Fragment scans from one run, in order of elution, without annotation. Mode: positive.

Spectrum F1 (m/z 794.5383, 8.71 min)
99.0848, 46.9
103.0449, 32.9
108.0903, 100.0
115.0790, 42.9
117.0953, 80.6
137.1098, 28.2
157.1272, 35.1
175.1365, 73.6
186.1273, 27.1
233.1786, 47.9
753.4573, 28.4
791.5158, 45.6
791.8559, 46.6
792.1783, 35.5

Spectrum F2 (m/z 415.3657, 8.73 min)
123.0860, 2.3
151.0790, 100.0
152.0831, 10.5
165.0939, 2.8
177.0941, 3.2
191.1102, 13.7
192.1156, 3.6
205.1239, 3.2
291.1576, 2.4

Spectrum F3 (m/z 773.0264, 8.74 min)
87.0485, 38.7
99.0855, 63.4
103.0432, 45.9
108.0901, 67.0
115.0796, 61.9
117.0947, 99.0
137.1112, 45.7
157.1069, 39.7
157.1259, 66.3
175.1372, 100.0
233.1782, 43.7
709.4333, 36.6
767.4791, 36.9
771.5123, 33.7

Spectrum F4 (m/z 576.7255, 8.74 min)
108.0921, 54.1
117.0965, 67.5
133.0901, 70.4
175.1358, 100.0
177.1144, 44.2
331.2116, 49.4
389.2531, 53.5
447.2920, 68.6
505.3312, 67.5
573.3920, 55.2
573.4201, 69.2
574.4039, 72.7

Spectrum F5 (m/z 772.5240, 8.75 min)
103.0442, 32.0
108.0909, 40.1
115.0809, 30.9
117.0950, 100.0
157.1252, 37.8
175.1351, 48.2
186.1282, 24.0
233.1777, 31.3
419.2273, 17.5
447.2939, 17.5
709.4406, 24.1
743.5044, 17.6
744.0031, 17.8
767.4718, 17.8

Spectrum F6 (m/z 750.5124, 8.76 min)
99.0847, 9.3
103.0439, 7.0
108.0891, 17.2
117.0936, 18.8
157.1244, 14.1
175.1362, 16.5
233.1772, 8.6
389.2529, 7.3
505.3359, 7.4
747.4857, 81.3
747.8195, 100.0
748.1543, 68.3
748.4910, 33.6
748.8167, 10.4

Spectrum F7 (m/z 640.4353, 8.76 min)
99.0854, 86.0
115.0801, 60.9
117.0954, 86.6
133.0887, 89.6
175.1371, 64.2
177.1151, 83.6
233.1803, 60.9
389.2531, 62.9
447.2950, 56.5
505.3330, 81.3
581.0536, 58.8
637.4076, 73.6
637.7297, 100.0
638.3792, 65.2

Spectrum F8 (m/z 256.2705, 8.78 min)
69.0738, 6.4
70.0701, 11.5
83.0901, 16.7
84.0867, 23.1
97.1050, 5.3
238.2568, 15.2
256.2672, 100.0

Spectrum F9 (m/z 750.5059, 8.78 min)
87.0499, 1.7
99.0852, 1.5
117.0943, 4.3
157.1262, 1.8
175.1374, 4.1
186.1274, 2.1
233.1772, 1.6
389.2513, 1.6
747.4884, 13.0
747.8201, 20.2
748.1522, 12.6
748.4875, 7.4
748.8273, 2.2
750.4949, 100.0

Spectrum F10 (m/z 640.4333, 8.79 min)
87.0480, 46.8
99.0859, 91.3
115.0800, 75.6
117.0949, 91.3
175.1347, 100.0
233.1799, 46.8
447.2970, 80.3
505.3396, 66.2
583.3290, 52.8
637.4030, 87.6
637.7292, 82.9
638.0691, 51.8
638.4006, 73.9
638.7128, 82.2

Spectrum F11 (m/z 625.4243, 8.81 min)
87.0494, 5.4
117.0948, 5.8
175.1353, 4.6
389.2521, 6.0
447.2985, 3.5
477.9904, 4.7
481.2637, 4.1
540.0065, 9.6
541.0061, 3.4
558.0106, 3.8
622.0294, 100.0
623.0348, 28.8
623.1720, 3.5
623.3903, 5.4

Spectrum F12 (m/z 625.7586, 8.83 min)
99.0837, 20.0
115.0783, 15.8
117.0961, 34.6
133.0889, 14.7
175.1364, 28.8
389.2471, 22.0
447.2931, 25.8
539.3054, 14.7
540.0062, 14.1
563.3785, 14.2
597.3510, 15.8
622.0312, 64.3
623.0302, 100.0
624.0393, 13.7

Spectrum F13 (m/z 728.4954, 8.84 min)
87.0493, 55.9
99.0844, 60.1
108.0898, 79.0
115.0786, 49.1
117.0951, 100.0
137.1107, 50.3
157.1265, 53.9
175.1354, 87.3
186.1292, 49.9
233.1792, 49.5
389.2485, 37.3
447.2992, 38.7
505.3377, 40.2
679.4583, 39.3

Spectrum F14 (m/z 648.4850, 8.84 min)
87.0497, 64.1
99.0865, 30.9
108.0893, 64.6
115.0795, 46.7
117.0951, 100.0
133.0894, 29.8
157.1257, 45.2
175.1374, 75.4
233.1782, 36.8
447.2914, 24.4
625.4134, 30.9
645.0786, 45.8
645.4151, 47.6
645.7380, 28.7

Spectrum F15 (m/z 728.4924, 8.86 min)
87.0486, 2.9
108.0899, 3.0
115.0786, 2.3
117.0948, 7.4
157.1231, 2.9
175.1368, 5.6
186.1299, 2.0
233.1776, 4.5
389.2509, 3.3
447.2943, 4.2
505.3323, 2.8
563.3745, 3.2
621.4155, 2.1
728.4829, 100.0

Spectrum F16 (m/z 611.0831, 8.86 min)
89.0651, 27.6
115.0781, 28.1
117.0952, 73.6
133.0889, 27.8
175.1367, 42.3
389.2495, 37.6
447.2903, 49.7
495.2822, 30.4
505.3392, 36.5
553.3217, 29.6
563.3787, 48.1
608.3868, 35.0
609.0358, 31.8
609.3417, 100.0

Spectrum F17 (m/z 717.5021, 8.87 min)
99.0843, 42.8
115.0792, 67.4
117.0595, 80.9
117.0956, 100.0
175.1362, 83.9
233.1788, 61.9
389.2141, 65.3
447.2594, 77.8
505.3040, 63.8
563.3372, 62.9
621.3838, 73.1
659.1028, 33.9
679.4217, 70.3
680.4346, 35.4

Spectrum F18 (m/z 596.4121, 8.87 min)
87.0500, 60.3
99.0849, 81.0
108.0929, 39.7
115.0790, 72.3
117.0954, 95.2
133.0881, 62.2
175.1367, 97.8
313.2024, 56.1
331.2146, 42.6
389.2494, 64.2
393.2076, 64.2
447.2934, 100.0
505.3375, 76.8
567.3330, 86.1

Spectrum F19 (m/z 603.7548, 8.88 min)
115.0777, 11.3
117.0947, 20.5
157.1253, 15.4
175.1369, 25.6
233.1768, 14.1
389.2495, 30.4
393.2115, 17.9
447.2969, 26.6
505.3369, 17.5
567.3331, 14.9
600.7183, 71.2
601.0541, 100.0
601.3856, 45.0
601.7202, 16.9

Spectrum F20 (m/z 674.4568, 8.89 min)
89.0654, 10.6
99.0852, 12.1
115.0811, 10.9
117.0962, 16.4
133.0904, 16.8
175.1352, 13.7
177.1163, 10.7
389.2498, 10.0
405.2540, 9.1
670.9598, 100.0
671.4619, 63.2
671.9563, 20.5
672.4114, 14.5
672.7410, 27.0

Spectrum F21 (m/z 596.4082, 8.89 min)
115.0802, 53.9
117.0960, 100.0
133.0900, 46.1
175.1376, 72.2
313.2013, 52.5
331.2132, 40.9
389.2514, 89.8
393.2175, 55.1
429.2801, 35.9
447.2904, 72.0
451.2549, 39.4
505.3242, 51.8
509.2943, 46.3
567.3362, 40.1

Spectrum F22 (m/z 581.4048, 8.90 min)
89.0643, 38.7
117.0945, 51.6
133.0900, 46.9
175.1342, 45.4
233.1789, 48.1
299.1428, 100.0
313.2059, 36.3
349.1842, 54.9
389.2513, 72.3
407.2276, 41.9
447.2948, 53.1
465.2714, 37.5
505.3336, 45.4
523.3120, 49.0

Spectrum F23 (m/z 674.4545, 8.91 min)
99.0842, 14.4
108.0908, 16.1
117.0946, 36.1
133.0900, 30.5
157.1244, 13.9
175.1371, 18.5
177.1161, 15.7
614.7467, 21.8
615.0826, 25.0
670.9568, 100.0
671.4558, 60.8
671.9620, 18.8
672.4130, 27.6
672.7380, 17.3

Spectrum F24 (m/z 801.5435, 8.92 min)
99.0845, 49.7
108.0905, 75.7
115.0800, 71.8
117.0953, 100.0
157.1249, 71.4
175.1358, 98.2
186.1286, 42.9
233.1783, 55.1
389.2493, 41.4
447.2930, 45.4
504.3336, 37.1
593.3442, 37.7
651.3948, 55.9
744.8501, 43.7

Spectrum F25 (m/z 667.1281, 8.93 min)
99.0842, 17.4
117.0957, 11.7
133.0889, 15.9
175.1373, 10.6
389.2536, 11.6
447.2935, 12.3
505.3365, 11.6
644.7598, 12.8
645.0989, 10.1
664.0934, 90.1
664.4268, 100.0
664.7615, 57.6
665.0928, 31.2
665.4317, 20.5

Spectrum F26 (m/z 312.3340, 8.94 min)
88.0804, 100.0
121.0315, 28.8
123.0447, 15.9
172.0643, 21.3
196.0625, 24.9
197.0479, 21.5

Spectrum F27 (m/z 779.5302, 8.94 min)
99.0855, 38.0
108.0894, 67.2
115.0788, 21.3
117.0941, 100.0
132.1036, 20.1
137.1111, 32.1
157.1207, 31.0
175.1357, 69.8
233.1801, 34.6
389.2540, 26.8
447.2933, 27.7
505.3338, 31.0
563.3796, 20.4
723.4800, 19.5

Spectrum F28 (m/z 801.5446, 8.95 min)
99.0847, 78.4
115.0800, 70.8
117.0946, 100.0
157.1258, 92.1
175.1375, 91.1
176.1397, 42.6
186.1272, 44.1
233.1790, 64.2
405.2508, 42.4
447.2934, 69.3
679.4564, 39.8
745.1753, 48.7
752.1571, 39.6
752.8231, 40.6

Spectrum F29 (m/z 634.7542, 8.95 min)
87.0501, 35.2
89.0648, 28.1
115.0790, 49.5
117.0946, 100.0
133.0889, 58.0
157.1252, 43.5
175.1385, 48.8
233.1793, 32.8
389.2507, 29.6
421.2386, 30.9
447.2883, 56.1
505.3375, 36.5
563.3766, 27.3
631.4077, 40.5

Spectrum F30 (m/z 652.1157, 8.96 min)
87.0483, 9.1
115.0790, 8.1
117.0948, 12.8
157.1272, 7.5
175.1368, 8.4
447.2933, 6.4
590.4023, 6.9
630.4125, 5.9
648.6912, 6.7
648.9357, 7.9
649.4159, 61.9
649.7513, 100.0
650.0835, 65.8
650.4187, 27.0

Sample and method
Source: Mus musculus
Instrument: impact
Preparation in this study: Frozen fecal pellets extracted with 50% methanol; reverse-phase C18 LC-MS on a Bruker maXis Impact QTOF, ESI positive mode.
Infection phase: post
Extract: 50% methanol
Treatment: Trypanosoma cruzi infection (CL+Luc)
Material: feces
Latitude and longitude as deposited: 32.84 N, 117.26 W
Time: day 14 post-infection
Method: LC-MS C18 positive ESI, maXis Impact
Health: Chagas disease (infected)
Tags: Chagas, fecal, Trypanosoma cruzi
